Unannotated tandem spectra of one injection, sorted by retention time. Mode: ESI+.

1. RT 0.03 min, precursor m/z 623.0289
[
540.0057	100
623.0292	89
269.0056	70
419.3516	66
558.1213	65
204.9773	55
558.0089	54
335.1809	52
518.7275	48
359.2366	35
]

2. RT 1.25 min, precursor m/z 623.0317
[
540.0113	100
623.0309	85
455.9876	55
474.4048	51
398.9594	46
274.1547	45
267.9467	39
167.9996	37
331.9547	37
292.9158	36
602.0132	35
341.2450	34
409.7312	34
462.8556	34
394.9832	33
337.1850	33
494.0433	33
393.9801	32
270.9093	31
336.9441	31
510.1172	31
559.0178	31
351.9468	31
478.0033	31
621.0803	31
416.9001	30
248.9177	30
299.9211	28
]

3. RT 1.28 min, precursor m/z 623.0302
[
477.9927	100
540.0073	78
343.2014	53
570.9716	50
502.0550	49
623.0372	49
387.2939	46
541.0322	44
554.7868	43
497.9968	38
558.0279	38
291.2004	38
393.9715	36
457.9849	36
601.7696	36
535.0762	35
274.9354	34
345.2334	34
500.1594	34
604.4398	34
394.9596	34
286.9220	33
217.0484	32
553.3972	31
398.9834	31
351.1941	30
103.9886	28
614.8594	28
]

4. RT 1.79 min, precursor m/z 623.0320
[
540.0035	100
333.9408	63
477.9867	62
623.0380	61
455.9878	58
124.1213	44
195.0903	43
476.0630	43
268.9858	42
541.0149	42
416.3809	42
558.0153	42
476.0256	41
424.8890	40
544.4370	38
332.9390	37
393.9614	37
370.9503	36
395.0070	36
408.9471	35
508.0992	34
354.9254	33
415.9308	33
492.7851	33
582.7349	33
269.9484	31
521.9568	31
539.3702	31
]

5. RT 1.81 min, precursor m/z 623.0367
[
540.0018	100
623.0395	63
353.9542	58
378.9876	57
540.7705	56
269.0187	48
601.6826	48
339.2216	46
477.9915	45
292.9231	42
251.0174	41
455.9840	41
329.7047	41
416.9576	41
510.0327	41
557.9850	41
559.0986	41
559.1738	40
325.1942	39
550.0222	39
395.9524	37
276.0839	37
558.0161	37
558.0932	37
248.9369	36
404.9578	35
289.9403	33
592.2365	33
]

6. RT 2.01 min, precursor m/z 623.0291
[
558.0327	100
245.9349	81
540.0170	81
411.3584	66
283.2570	62
479.0330	61
419.3186	57
514.9595	54
480.0002	53
337.1814	51
457.9763	51
382.7150	50
376.8502	50
475.9127	50
413.9772	49
477.9994	49
289.9467	48
178.9975	47
455.9880	45
540.0582	45
246.0003	44
456.9815	44
469.4261	44
512.9136	44
216.8112	43
290.9359	43
559.0132	43
278.8549	40
]

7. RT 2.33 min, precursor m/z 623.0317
[
540.0120	100
623.0244	95
476.0522	67
285.9232	66
620.7346	63
191.9631	58
225.9917	58
501.9532	57
477.9826	56
373.9507	55
185.9791	54
329.9574	54
339.9945	54
352.0108	54
408.8431	54
414.9832	50
456.0114	50
412.3796	46
446.8618	46
455.9753	45
557.9978	44
186.9590	42
413.9796	42
416.9636	42
540.9924	42
289.9505	41
356.1927	41
397.4369	40
]

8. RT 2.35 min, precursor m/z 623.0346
[
623.0357	100
477.9907	44
558.0239	34
281.9409	31
582.2274	30
353.9501	28
478.0887	28
476.0004	26
506.0142	24
354.9484	24
373.3783	24
331.9590	23
352.9410	23
423.5101	23
436.8883	23
587.2311	23
336.2519	22
540.9965	22
270.0076	22
361.2300	22
413.9749	21
269.9325	20
349.9628	20
350.0149	20
140.0699	20
333.9522	20
565.2493	20
398.9761	19
]

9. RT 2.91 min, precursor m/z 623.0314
[
623.0320	100
224.9978	69
557.9973	69
457.9643	54
476.0321	52
477.9863	50
475.9959	47
569.4963	46
540.0087	43
80.9472	42
541.0098	41
507.1908	39
489.3853	38
287.9469	37
274.8567	36
348.9000	36
354.9334	36
392.9836	36
605.2327	36
162.9982	35
323.2150	35
547.1406	35
248.9871	33
393.9693	33
542.0426	33
371.9738	32
516.8159	32
486.9390	29
]

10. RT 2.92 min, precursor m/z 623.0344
[
413.9813	100
331.9353	92
417.4486	90
348.9406	83
549.1179	83
356.9619	82
393.9690	82
484.7961	82
335.9418	81
395.7859	81
457.3176	81
279.2270	76
172.0952	74
254.9598	72
274.9352	72
365.0516	72
395.8452	72
459.1601	71
558.0334	68
370.8242	65
478.0099	65
541.0106	65
324.1625	61
395.9718	61
558.0012	61
431.9576	60
539.2782	60
420.4512	56
]

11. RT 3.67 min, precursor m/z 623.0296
[
413.9714	100
143.1162	88
441.5078	87
393.9622	84
274.9389	81
558.0433	80
307.1176	78
558.0085	78
289.9132	76
440.0013	74
316.9346	70
354.9428	69
391.9746	69
442.0342	69
228.9687	68
464.8726	68
301.1483	66
420.9855	66
541.0385	66
352.9586	65
539.9993	65
317.0054	64
559.0181	64
584.9881	64
310.9368	61
378.2449	61
457.8322	61
286.9357	58
]

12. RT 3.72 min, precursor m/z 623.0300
[
623.0338	100
540.0043	85
315.1184	51
464.4313	49
351.9449	44
534.8746	44
98.9176	43
335.2064	43
421.9772	43
237.1098	41
316.9312	41
187.9359	41
525.2960	40
287.9545	38
350.8295	38
477.9839	38
515.7769	38
337.2000	36
394.1585	36
428.7291	36
324.8358	36
558.0462	35
390.9134	34
478.9928	32
488.0843	32
290.1468	31
498.5609	31
555.3822	31
]

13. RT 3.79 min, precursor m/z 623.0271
[
623.0321	100
393.9709	91
360.2181	50
227.9772	43
495.1847	43
455.9787	41
235.1306	40
363.4396	40
396.4271	40
228.0553	39
557.8914	39
568.1498	39
360.8937	38
272.8665	37
424.8445	35
351.9549	35
267.0986	34
283.0634	34
401.1906	32
334.9882	32
447.9214	32
483.0255	32
301.9181	31
433.9888	31
476.0045	31
504.5887	31
369.0124	30
441.7920	30
]

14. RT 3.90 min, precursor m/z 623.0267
[
623.0268	100
558.0160	98
413.9639	84
470.8755	80
540.0236	77
246.9340	73
461.9678	73
318.8915	69
243.0047	65
321.8980	65
145.9963	64
236.9387	61
300.8625	61
386.9077	61
408.9320	60
103.9909	58
359.9544	57
228.1246	56
278.1722	56
438.9476	56
454.8393	56
369.0700	55
392.7829	55
451.1375	55
478.0061	55
288.0146	54
160.0099	51
429.8087	49
]

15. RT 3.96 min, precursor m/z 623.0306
[
623.0358	100
540.0082	73
206.9764	64
558.4838	63
350.9306	59
486.7685	55
351.9717	52
293.0766	51
331.9425	50
175.1153	50
246.9934	47
455.9932	46
353.2991	45
481.2671	45
415.0162	44
153.0274	43
478.0162	43
511.1923	43
269.9393	40
283.0637	39
494.0049	39
246.9122	39
351.9510	39
393.0786	38
542.6774	38
341.9477	37
413.9843	36
372.0470	34
]

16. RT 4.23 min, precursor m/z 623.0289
[
623.0258	100
393.9771	90
279.0378	76
540.0063	76
439.5262	69
217.0399	68
478.9898	68
395.9670	67
250.9639	62
472.9778	61
478.0145	59
417.0672	57
258.0959	55
426.9078	54
475.9855	54
558.0189	52
397.8015	50
413.9756	49
477.9792	49
265.0721	48
529.8846	47
363.1175	45
476.0738	45
289.9945	43
457.9742	43
325.1834	42
362.9508	42
560.9048	42
]

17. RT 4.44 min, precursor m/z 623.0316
[
477.9957	100
623.0253	100
558.0143	86
540.0002	81
334.8318	69
473.0689	69
129.1024	68
474.7219	68
291.9252	66
433.9517	65
496.9957	65
470.9744	61
329.9612	60
277.0360	59
371.8895	59
352.9552	58
620.8389	57
289.9439	56
164.9177	53
428.1163	51
121.1017	49
300.0905	49
226.8981	48
414.9713	47
455.0043	47
453.3818	45
546.8478	45
325.1513	44
]

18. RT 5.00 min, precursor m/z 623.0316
[
540.0026	100
447.9796	51
460.0460	49
428.1689	48
359.2298	47
483.0596	46
252.9278	44
442.0294	43
269.9287	42
455.9981	42
413.3685	40
505.1640	40
140.0132	40
435.9697	39
429.5273	38
435.0654	38
323.1609	37
453.9610	37
320.8851	36
338.2297	36
332.9425	33
365.1880	33
409.9687	33
289.9501	30
357.1006	30
456.8965	30
541.2413	30
558.0227	30
]

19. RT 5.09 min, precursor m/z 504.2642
[
504.2605	100
411.2300	16
414.6755	12
321.6872	10
103.0362	10
140.0651	10
487.2557	9
312.1438	9
368.9436	9
414.2466	9
263.1725	9
326.6511	9
240.0635	9
488.2489	8
458.2553	8
151.0443	8
208.0997	8
229.1161	8
485.4530	8
216.9052	8
429.2191	8
309.1100	8
311.3366	8
286.9526	7
469.2373	7
376.0755	7
327.0788	7
338.2558	7
]

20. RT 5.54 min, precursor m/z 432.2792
[
432.2740	100
328.0825	67
82.0184	66
222.0526	66
325.1583	66
202.8740	64
363.0948	61
329.1766	56
148.9895	54
318.9053	54
186.1852	53
273.1620	53
236.8589	52
400.0009	50
156.9743	49
262.1320	49
161.0297	46
184.1808	46
185.0937	45
296.8794	45
409.1808	45
324.0982	43
335.2538	42
210.8789	41
236.1649	41
263.9244	39
320.8428	39
214.9890	38
]

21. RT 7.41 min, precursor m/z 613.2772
[
335.1279	100
336.1274	23
301.1389	16
335.2220	7
302.1465	7
426.3922	7
333.2052	6
333.2416	5
425.3996	5
142.9358	5
301.1844	5
192.0791	4
332.2656	4
102.1083	4
375.1862	4
421.2596	4
182.0400	4
339.4016	4
372.1391	4
339.1650	4
387.2050	4
389.1907	4
303.1044	4
438.4107	4
319.1224	3
434.0474	3
532.9510	3
336.2558	3
]

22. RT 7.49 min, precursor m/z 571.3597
[
149.0228	100
301.1410	49
279.1571	30
205.0858	23
302.1483	20
293.2074	18
150.0257	8
294.2084	8
291.2228	5
307.1351	5
143.9853	4
295.1284	4
91.0520	4
206.0833	4
231.1244	4
449.3907	4
390.2928	4
304.1488	4
331.2441	4
226.0515	4
295.1927	4
294.2617	4
305.1665	4
342.1568	4
185.0153	4
292.2101	4
297.2322	4
255.1853	4
]

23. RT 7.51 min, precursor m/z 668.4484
[
390.2981	100
301.1421	20
391.3106	19
393.2535	18
184.0787	14
410.9562	14
129.0956	13
387.2340	13
449.1761	13
319.1860	12
392.2432	12
285.1710	12
371.1564	12
305.2049	12
329.2082	12
186.0849	11
337.1967	11
393.7958	11
613.2794	11
319.2301	11
389.2374	11
395.2309	11
332.8961	11
389.2225	11
177.9463	11
418.2090	11
265.2794	10
392.2865	10
]

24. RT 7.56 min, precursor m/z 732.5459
[
184.0720	100
591.5274	15
105.1148	15
319.8540	14
320.2608	14
421.2369	13
589.6227	13
397.1201	13
431.2354	13
164.9148	12
339.2474	12
339.2841	12
390.2851	12
125.0023	12
422.7455	12
732.5458	12
328.2123	12
505.2633	12
302.2845	12
385.1734	12
559.8840	11
573.2881	11
366.1428	11
403.2597	11
435.1865	11
221.1473	11
475.4151	11
130.9792	11
]

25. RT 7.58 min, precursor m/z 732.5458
[
184.0729	100
319.2177	24
591.5159	22
169.1974	17
291.1872	15
123.1181	15
133.0850	14
231.0941	14
99.1095	13
351.0269	13
417.1078	13
716.5219	12
327.1974	12
429.2643	12
685.6135	12
365.2227	12
414.2708	12
213.2177	12
339.8223	12
387.0519	12
449.3672	12
427.1131	11
450.2845	11
95.0942	11
338.0694	11
373.2091	11
494.8087	11
332.0948	10
]

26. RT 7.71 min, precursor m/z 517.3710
[
517.3709	100
425.1077	12
301.1422	12
391.2721	11
277.2106	11
197.0226	10
303.1704	10
339.2004	10
291.2388	10
420.2324	10
337.1352	10
153.1308	10
227.9027	10
264.0801	10
131.0409	9
183.1198	9
241.0753	9
287.2868	9
135.1225	9
317.1974	9
317.1407	9
158.0724	8
172.9939	8
185.0509	8
237.1563	8
293.1620	8
335.2727	8
244.2243	8
]

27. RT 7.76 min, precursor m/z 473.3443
[
473.3433	100
413.8949	9
95.0826	8
274.1552	8
133.0324	7
149.0648	7
429.3322	7
181.1210	7
208.0883	6
375.1665	6
298.9518	6
333.2733	6
149.0964	6
173.0929	6
209.1190	6
310.9931	6
295.0261	6
133.0828	6
184.0784	6
375.2165	6
321.2668	6
433.2190	6
246.9776	6
247.1963	6
248.1379	6
186.0713	5
244.8890	5
331.2768	5
]

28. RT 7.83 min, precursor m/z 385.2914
[
385.2921	100
119.9668	14
324.3261	13
267.9016	13
147.1175	12
97.0993	12
107.0967	12
149.1302	12
135.1245	12
187.9796	12
74.9205	11
237.1343	11
83.0821	11
193.1049	11
195.7769	11
264.1182	11
123.1159	11
383.2834	11
129.0526	10
271.1748	10
284.0508	10
124.0882	10
215.1493	10
227.1047	10
209.0959	10
169.1070	10
100.1133	9
191.0278	9
]

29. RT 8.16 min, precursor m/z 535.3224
[
264.2659	100
535.3259	100
252.2704	37
282.2804	25
520.4963	23
265.2631	21
367.2618	19
266.1931	16
532.4039	16
265.1142	14
282.3282	14
305.2534	14
302.1324	14
337.2659	14
277.1750	13
532.3585	13
165.0960	12
207.0973	12
321.2169	12
524.1852	12
370.8399	12
175.1440	12
323.2472	12
256.2726	12
441.2908	12
432.8549	11
140.0675	11
283.2775	11
]

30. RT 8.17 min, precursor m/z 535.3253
[
535.3241	100
264.2680	72
111.0386	19
282.2857	18
533.3550	17
252.2626	15
315.2380	15
410.2062	14
201.1334	13
304.2778	13
183.0627	12
264.2180	12
221.1055	12
224.1009	12
277.2021	12
397.1590	12
442.2678	11
458.5295	11
283.2837	11
119.0887	11
520.5045	11
229.1128	10
307.2496	10
343.2194	10
532.4001	10
533.3440	10
198.0863	10
281.1199	10
]

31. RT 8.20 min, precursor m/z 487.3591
[
487.3604	100
185.0747	15
218.9680	15
171.0381	14
150.0686	13
295.0326	12
272.1083	12
165.0244	12
401.1863	12
329.1958	11
133.0918	11
193.0827	11
111.0764	11
144.1262	11
259.1410	11
193.1076	10
249.1720	10
349.2458	10
315.1606	10
289.2704	10
417.1522	9
441.3071	9
443.3472	9
406.3547	8
130.0775	8
254.9947	8
315.0759	8
359.2564	8
]

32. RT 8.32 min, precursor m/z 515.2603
[
515.2635	100
142.9369	18
395.3107	18
300.1833	14
177.1093	14
171.9937	13
167.9999	13
377.1017	13
456.2899	12
173.0066	12
325.2874	12
375.3050	12
161.1256	11
269.1329	11
165.1190	11
285.1709	11
406.3150	11
311.1298	11
415.2506	11
209.1304	11
265.1725	11
340.2989	11
489.2929	11
445.1869	10
463.3141	10
190.0621	10
223.1619	10
425.3199	10
]

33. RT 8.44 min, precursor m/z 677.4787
[
677.4819	100
351.2455	30
347.2540	23
303.0555	20
181.0487	20
358.1611	20
618.8195	19
169.1044	18
353.2516	18
477.4280	18
138.0582	17
213.1306	17
329.0878	17
204.0875	17
338.3399	17
301.1518	16
423.2194	16
338.1169	16
381.1888	16
183.0710	15
378.3335	15
209.1304	15
183.1786	15
195.1378	15
246.1410	15
336.2189	15
377.3005	15
398.2179	15
]

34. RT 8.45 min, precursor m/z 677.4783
[
677.4767	100
349.2661	36
351.2512	24
184.0709	20
352.2572	17
349.2324	14
375.3317	13
133.0804	13
178.1105	12
177.1065	11
393.2610	11
124.1214	11
193.1463	11
264.2678	11
195.1293	11
351.3024	11
375.2508	11
309.9736	11
393.3273	11
225.0125	10
356.2150	10
378.3260	10
391.2946	10
444.7631	10
227.1375	10
323.1576	10
345.2484	10
498.1657	10
]

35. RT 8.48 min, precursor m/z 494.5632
[
494.5654	100
270.2755	15
400.8086	14
197.0362	13
153.0026	12
242.8434	12
135.0770	12
167.0326	12
479.0757	12
310.2014	11
368.3217	11
126.0557	10
205.1198	10
492.3271	10
229.0982	10
256.2535	10
397.2667	10
256.2885	10
413.3329	10
378.2336	10
239.0944	9
357.2440	9
148.1198	9
179.0856	9
225.1129	9
140.0628	9
164.9326	9
307.1108	9
]

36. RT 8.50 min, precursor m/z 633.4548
[
633.4549	100
236.0430	14
365.1463	13
337.2260	12
631.1988	11
304.2855	11
319.1435	11
303.1192	11
350.2483	11
230.9765	11
349.2410	11
301.1487	10
351.2488	10
540.0872	10
427.1629	10
278.1622	10
322.2473	10
335.0103	10
363.2896	10
252.8476	10
200.1062	10
223.0849	10
303.2360	9
306.2094	9
375.2090	9
377.2715	9
379.2086	9
479.2849	9
]

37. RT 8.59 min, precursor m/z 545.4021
[
545.4000	100
301.1069	14
273.2639	13
386.1451	13
231.1334	12
152.0917	12
149.1302	11
481.2314	11
184.0728	10
484.4111	10
334.2426	10
368.2184	10
525.0955	10
303.1246	10
319.2724	10
320.2271	10
543.2601	10
113.1327	9
339.1740	9
528.8006	9
197.0500	9
534.3368	9
277.1811	9
289.1725	9
243.1190	9
195.0628	8
251.1685	8
270.2263	8
]

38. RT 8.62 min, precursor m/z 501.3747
[
501.3748	100
264.2765	7
85.8737	6
95.0845	6
171.0954	5
149.0672	5
254.1417	5
309.2498	4
209.1074	4
317.1506	4
418.3957	4
118.9826	4
184.0729	4
241.1272	4
193.1602	4
162.0656	4
165.1113	4
185.0180	4
265.1109	4
373.3205	4
123.0784	4
122.0683	4
261.1032	4
167.1379	4
259.1187	4
485.3654	4
498.6941	4
346.9867	3
]

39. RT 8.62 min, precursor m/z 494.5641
[
494.5644	100
270.3048	14
242.2852	13
117.0908	13
236.2047	12
137.1306	11
253.9865	11
89.0581	11
217.0516	11
133.0208	10
190.0236	10
184.0756	10
197.0249	10
237.1220	10
283.2607	10
240.8803	10
148.9531	9
257.8500	9
193.1022	9
243.2927	8
313.1807	8
363.3296	8
339.1484	8
97.0993	8
200.9307	8
246.9993	7
326.1807	7
250.0798	7
]

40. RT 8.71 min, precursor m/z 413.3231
[
413.3244	100
255.1411	20
222.0735	16
201.0802	16
173.1270	15
353.3063	15
70.0839	14
186.9917	14
130.9975	14
83.9487	14
123.0838	14
215.1582	14
168.0541	13
162.1315	12
173.0773	12
235.9666	12
297.2770	12
410.4688	12
135.1246	12
161.0929	12
321.8123	12
351.2954	12
411.2383	11
95.0846	11
163.0592	11
372.2270	11
411.4734	11
193.0858	10
]

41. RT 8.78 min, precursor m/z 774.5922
[
184.0735	100
185.0759	36
177.1106	28
299.2953	19
343.3209	16
86.0911	15
89.0604	15
221.0110	15
591.5203	14
551.2718	14
431.2596	14
134.0864	14
366.6636	14
128.1486	13
241.0992	13
363.2885	13
204.0902	13
300.2967	13
466.5453	13
487.2148	13
772.2850	13
176.7918	13
409.3171	13
385.2687	13
463.3179	13
494.5651	13
421.2400	12
265.1683	12
]

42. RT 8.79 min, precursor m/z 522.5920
[
522.5920	100
520.5897	18
475.3017	17
207.0971	16
339.2433	16
305.0829	16
475.1717	16
113.1368	15
83.0875	14
269.3152	14
343.1863	14
296.3279	13
124.0859	13
194.0645	13
300.3174	12
464.3110	12
356.2298	12
185.0097	11
402.3017	11
308.2994	11
485.3825	11
290.0958	11
115.0818	11
479.4101	11
481.2398	11
123.1069	10
323.1610	10
348.2279	10
]

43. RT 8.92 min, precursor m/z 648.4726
[
648.4756	100
264.2690	35
124.0816	16
317.1967	15
259.1316	15
468.0410	15
134.0867	15
165.1139	14
210.1867	14
535.2471	13
207.0687	13
602.4435	13
618.1373	13
282.2880	12
349.2751	12
155.1541	12
349.2342	12
371.9852	12
180.0338	12
251.1245	12
265.1279	12
281.1403	12
164.1065	12
309.2708	12
373.2339	12
252.2661	12
309.2183	12
280.2511	11
]

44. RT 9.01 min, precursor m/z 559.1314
[
559.1310	100
357.0673	37
299.0560	34
225.0631	31
227.0374	20
223.0629	19
301.0603	18
358.0681	18
226.0605	15
359.0674	14
286.0094	13
306.2475	12
225.0514	12
149.0454	11
179.1415	11
224.0638	11
356.0727	10
373.0966	10
229.0199	10
428.0463	10
557.1405	10
97.1013	10
148.0835	10
164.0607	10
229.0410	10
191.0032	10
211.0897	10
357.2176	10
]

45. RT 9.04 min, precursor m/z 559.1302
[
559.1300	100
357.0616	28
301.0571	27
225.0590	26
356.0719	21
223.0638	20
224.0605	17
287.0041	15
358.0712	15
355.0729	15
299.0606	13
285.0140	13
373.0916	13
226.0461	12
302.0618	11
227.0370	11
227.0487	11
300.0635	11
359.0615	10
147.0619	9
267.9942	9
288.0075	8
372.0934	8
163.0233	8
375.0816	8
273.7534	8
281.0507	7
225.1138	7
]

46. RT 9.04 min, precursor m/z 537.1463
[
355.0675	100
223.0645	73
285.0101	64
299.0626	60
371.1026	41
281.0582	39
356.0737	38
225.0408	37
266.9987	34
301.0572	26
286.0283	25
303.0205	23
300.0596	23
286.0084	23
355.1463	20
282.2776	20
149.0504	19
190.9947	18
184.0721	18
286.0162	17
331.1316	17
372.1058	17
297.0862	16
270.0104	16
175.0280	15
152.1651	15
361.0247	15
271.1385	15
]

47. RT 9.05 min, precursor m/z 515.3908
[
515.3889	100
221.1233	9
263.1981	8
311.1750	8
249.1185	7
261.2410	7
207.2000	7
445.0857	7
396.3672	7
491.0878	7
171.0146	7
301.1170	7
377.3250	7
213.0056	7
299.0594	7
311.0663	7
419.2861	7
287.1645	6
425.2948	6
119.0909	6
423.2926	6
121.0228	6
127.0573	6
237.1432	6
254.7439	6
309.1516	6
443.2089	6
281.1500	6
]

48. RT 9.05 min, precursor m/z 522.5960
[
522.5947	100
184.0765	9
240.9109	9
381.3475	9
170.1190	9
153.0909	8
260.1947	8
121.0643	8
181.1288	8
184.0322	8
383.2675	8
136.0827	8
147.0718	8
150.0564	8
325.1042	8
481.5057	8
251.2502	7
247.1240	7
281.0433	7
293.2120	7
190.1276	7
149.0427	7
187.0376	7
139.0833	7
261.2506	7
242.1744	7
117.0907	7
316.1846	7
]

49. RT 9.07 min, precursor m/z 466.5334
[
466.5318	100
85.1018	11
385.2862	10
95.0853	10
131.0952	10
235.2128	9
428.3916	9
242.2674	9
422.2956	8
98.1067	8
304.1707	8
328.2336	8
121.0447	8
307.2673	8
133.0804	8
184.0728	8
287.1748	8
123.0783	8
275.2422	8
369.3597	8
211.1156	7
347.2458	7
155.1169	7
242.2889	7
193.1629	7
450.4995	7
398.2336	7
270.0433	7
]

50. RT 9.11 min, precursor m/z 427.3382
[
427.3377	100
324.3251	41
311.2927	16
325.3227	14
181.1265	11
109.0642	10
295.1902	10
81.0684	10
107.0845	10
357.3307	10
383.2528	10
155.1395	9
239.9960	9
127.9801	9
283.1674	9
381.1582	9
360.2185	9
103.9524	8
345.3525	8
123.1182	8
215.2050	8
127.1181	8
215.1817	8
365.3499	8
109.0973	8
163.1456	8
164.0863	8
184.0758	8
]

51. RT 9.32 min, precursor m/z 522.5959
[
522.5955	100
382.3340	10
381.3320	9
262.9594	8
118.0908	8
184.0241	8
122.0637	7
476.3465	7
95.0863	7
465.2769	7
337.1924	7
169.0499	6
520.5317	6
123.0760	6
168.0795	6
351.1941	6
252.1710	6
264.2729	6
167.0092	6
273.0533	6
285.1906	6
464.5293	6
500.3550	6
218.1186	6
303.2662	6
353.8738	6
476.7500	6
125.0665	6
]

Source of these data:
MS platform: maXis
Run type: blank
Project: Bicarbonate and Pseudomonas 3D
Tags: 3D Microbial culture
